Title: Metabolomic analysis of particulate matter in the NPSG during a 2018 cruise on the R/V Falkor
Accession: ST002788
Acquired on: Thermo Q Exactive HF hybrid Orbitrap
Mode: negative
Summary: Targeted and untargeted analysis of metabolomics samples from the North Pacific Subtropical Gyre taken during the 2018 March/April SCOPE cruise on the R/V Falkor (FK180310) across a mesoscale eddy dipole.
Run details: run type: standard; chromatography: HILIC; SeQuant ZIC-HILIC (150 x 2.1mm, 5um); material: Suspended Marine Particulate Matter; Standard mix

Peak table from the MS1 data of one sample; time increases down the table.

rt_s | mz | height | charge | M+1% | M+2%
100 | 60.967 | 3.9e5 | - | - | -
100 | 195.051 | 3.6e5 | - | - | -
100 | 61.027 | 2.8e5 | - | - | -
100 | 354.234 | 2.8e5 | - | - | -
100 | 241.072 | 1.8e5 | - | - | -
100 | 311.187 | 1.5e5 | - | - | -
100 | 111.044 | 1.1e5 | - | - | -
101 | 503.157 | 5.3e5 | 1 | 43 | -
101 | 355.240 | 3.2e5 | - | - | -
101 | 331.177 | 1.6e5 | - | - | -
101 | 199.133 | 1.5e5 | - | - | -
101 | 337.331 | 1.1e5 | - | - | -
102 | 171.138 | 4.3e5 | - | - | -
102 | 114.935 | 4.1e5 | - | - | -
102 | 165.040 | 3.5e5 | - | - | -
102 | 186.154 | 1.7e5 | - | - | -
102 | 400.099 | 1.6e5 | - | - | -
102 | 65.013 | 7.6e5 | - | - | -
102 | 105.045 | 6.5e5 | - | - | -
102 | 65.997 | 6.0e5 | - | - | -
102 | 120.056 | 5.4e5 | - | - | -
102 | 133.051 | 5.1e5 | - | - | -
102 | 86.024 | 4.9e5 | - | - | -
102 | 163.062 | 4.8e5 | - | - | -
102 | 111.055 | 4.7e5 | - | - | -
102 | 150.066 | 4.6e5 | - | - | -
102 | 107.024 | 3.9e5 | - | - | -
102 | 110.035 | 3.9e5 | - | - | -
102 | 124.051 | 3.9e5 | - | - | -
102 | 162.066 | 3.3e5 | - | - | -
102 | 114.019 | 3.0e5 | - | - | -
102 | 134.071 | 2.9e5 | - | - | -
102 | 93.008 | 2.4e5 | - | - | -
102 | 172.062 | 2.2e5 | - | - | -
102 | 108.056 | 1.6e5 | - | - | -
102 | 287.114 | 1.3e5 | - | - | -
102 | 377.234 | 1.3e5 | - | - | -
103 | 82.029 | 7.9e5 | - | - | -
103 | 82.040 | 7.6e5 | - | - | -
103 | 92.024 | 7.4e5 | - | - | -
103 | 68.013 | 6.5e5 | - | - | -
103 | 148.051 | 5.7e5 | - | - | -
103 | 136.051 | 5.5e5 | - | - | -
103 | 131.035 | 5.2e5 | - | - | -
103 | 171.067 | 5.1e5 | - | - | -
103 | 134.035 | 4.9e5 | - | - | -
103 | 157.051 | 4.8e5 | - | - | -
103 | 118.040 | 4.5e5 | - | - | -
103 | 66.009 | 3.6e5 | - | - | -
103 | 147.067 | 3.5e5 | - | - | -
103 | 95.024 | 3.3e5 | - | - | -
103 | 122.035 | 3.0e5 | - | - | -
103 | 98.024 | 2.5e5 | - | - | -
103 | 97.040 | 2.3e5 | - | - | -
103 | 137.035 | 1.9e5 | - | - | -
103 | 96.008 | 1.6e5 | - | - | -
103 | 84.008 | 1.5e5 | - | - | -
103 | 372.243 | 1.4e5 | - | - | -
103 | 162.078 | 1.1e5 | - | - | -
103 | 127.050 | 1.1e5 | - | - | -
103 | 80.011 | 1.0e5 | - | - | -
104 | 172.138 | 5.5e5 | - | - | -
104 | 375.263 | 3.6e5 | - | - | -
104 | 261.099 | 1.2e5 | - | - | -
104 | 351.109 | 1.2e5 | - | - | -
105 | 358.262 | 7.5e5 | - | - | -
105 | 60.957 | 2.9e5 | - | - | -
105 | 356.248 | 2.2e5 | - | - | -
105 | 210.023 | 2.1e5 | - | - | -
105 | 245.139 | 1.8e5 | - | - | -
105 | 172.976 | 1.7e5 | - | - | -
106 | 138.066 | 4.2e5 | - | - | -
106 | 99.019 | 3.2e5 | - | - | -
106 | 69.008 | 2.5e5 | - | - | -
106 | 108.019 | 2.5e5 | - | - | -
106 | 121.040 | 2.1e5 | - | - | -
106 | 76.987 | 1.6e5 | - | - | -
106 | 74.024 | 1.5e5 | - | - | -
107 | 199.043 | 3.8e5 | - | - | -
107 | 347.172 | 2.0e5 | - | - | -
107 | 325.083 | 2.0e5 | - | - | -
107 | 133.059 | 1.3e5 | - | - | -
108 | 357.256 | 4.1e5 | - | - | -
108 | 227.317 | 2.2e5 | - | - | -
108 | 221.082 | 1.3e5 | - | - | -
108 | 153.091 | 1.2e5 | - | - | -
108 | 185.118 | 1.1e5 | - | - | -
108 | 158.126 | 1.1e5 | - | - | -
109 | 275.150 | 1.9e5 | - | - | -
109 | 60.974 | 1.9e5 | - | - | -
110 | 60.967 | 7.1e5 | - | - | -
110 | 60.947 | 2.5e5 | - | - | -
110 | 199.097 | 1.4e5 | - | - | -
110 | 277.166 | 1.3e5 | - | - | -
110 | 210.078 | 1.3e5 | - | - | -
111 | 374.257 | 4.3e5 | - | - | -
111 | 373.250 | 3.4e5 | - | - | -
111 | 201.113 | 1.7e5 | - | - | -
111 | 60.974 | 1.4e5 | - | - | -
111 | 247.119 | 1.2e5 | - | - | -
